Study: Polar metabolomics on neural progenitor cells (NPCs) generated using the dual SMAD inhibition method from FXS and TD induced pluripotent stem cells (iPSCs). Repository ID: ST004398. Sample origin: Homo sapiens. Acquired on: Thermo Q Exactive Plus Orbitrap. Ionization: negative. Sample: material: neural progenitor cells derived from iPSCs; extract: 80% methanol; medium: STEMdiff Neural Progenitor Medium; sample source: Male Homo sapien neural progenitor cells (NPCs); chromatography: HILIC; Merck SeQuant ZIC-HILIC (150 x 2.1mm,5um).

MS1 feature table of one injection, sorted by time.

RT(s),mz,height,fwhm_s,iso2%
154,130.086,1.4e5,41,-
155,171.011,3.7e5,13,-
155,84.019,3.2e5,16,-
155,357.062,3.0e5,13,-
155,85.003,2.8e5,7,-
155,126.018,2.6e5,26,-
155,121.003,2.6e5,30,-
155,101.982,2.3e5,6,-
155,164.057,2.2e5,21,-
155,127.014,2.0e5,36,-
155,93.027,2.0e5,23,-
155,129.029,1.9e5,11,-
155,134.006,1.8e5,13,-
155,83.032,1.7e5,11,-
155,101.034,1.7e5,53,-
155,180.033,1.6e5,10,-
155,190.081,1.6e5,23,-
155,163.069,1.6e5,7,-
155,166.025,1.4e5,24,-
155,125.054,1.4e5,6,-
155,142.061,1.4e5,10,-
158,794.556,1.6e5,19,-
160,131.070,1.5e5,20,-
161,482.349,2.8e5,29,-
164,131.043,2.6e5,54,-
164,212.074,1.7e5,150,-
164,74.989,1.6e5,14,-
164,129.045,1.5e5,11,-
164,186.066,1.3e5,14,-
165,107.049,2.9e5,74,-
165,217.084,2.1e5,48,-
165,214.109,1.9e5,23,-
165,124.039,1.8e5,24,-
165,176.093,1.7e5,30,-
165,131.060,1.6e5,9,-
165,149.071,1.6e5,53,-
165,174.085,1.4e5,7,-
165,130.050,1.3e5,37,-
167,215.057,1.8e5,43,-
168,220.083,2.1e5,10,-
168,189.089,1.8e5,24,-
171,169.097,3.8e5,99,-
171,209.045,3.6e5,27,-
172,115.039,8.0e5,23,-
172,143.070,1.5e5,41,-
174,94.003,1.1e6,10,-
174,109.003,4.3e5,9,-
174,76.987,3.8e5,19,-
174,139.061,2.0e5,66,-
174,166.025,1.7e5,11,-
174,154.025,1.7e5,26,-
174,93.027,1.6e5,19,-
174,102.055,1.4e5,26,-
175,117.019,6.8e5,20,-
175,137.046,4.0e5,20,-
175,132.029,2.4e5,10,-
175,182.056,1.8e5,26,-
175,112.003,1.6e5,24,-
175,127.014,1.6e5,30,-
175,167.045,1.5e5,10,-
175,181.072,1.4e5,36,-
177,101.059,6.5e5,61,-
177,106.043,3.0e5,9,-
177,119.035,2.8e5,10,-
177,146.046,2.7e5,19,-
177,175.025,2.1e5,30,-
177,215.104,2.0e5,9,-
177,192.088,1.8e5,14,-
177,195.067,1.7e5,6,-
177,126.066,1.6e5,6,-
177,156.041,1.6e5,7,-
177,148.087,1.5e5,7,-
177,165.066,1.4e5,19,-
177,175.098,1.4e5,23,-
177,171.030,1.4e5,20,-
177,174.086,1.4e5,6,-
177,107.031,1.3e5,19,-
177,82.048,1.3e5,24,-
178,182.046,3.1e5,36,-
178,192.077,2.1e5,71,-
178,119.048,2.0e5,47,-
178,194.056,1.9e5,20,-
178,188.082,1.7e5,10,-
178,174.030,1.5e5,6,-
178,163.069,1.3e5,33,-
180,134.046,3.4e5,40,-
180,204.052,1.8e5,20,-
180,186.066,1.7e5,10,-
180,147.074,1.7e5,9,-
180,226.092,1.6e5,4,-
180,235.073,1.6e5,4,-
180,120.032,1.5e5,16,-
180,262.094,1.3e5,4,-
181,426.286,5.7e5,23,-
182,182.963,1.7e5,110,-
182,792.540,1.4e5,7,-
187,117.019,5.0e5,6,-
187,195.067,1.6e5,7,-
187,209.067,1.3e5,7,-
187,206.068,1.3e5,6,-
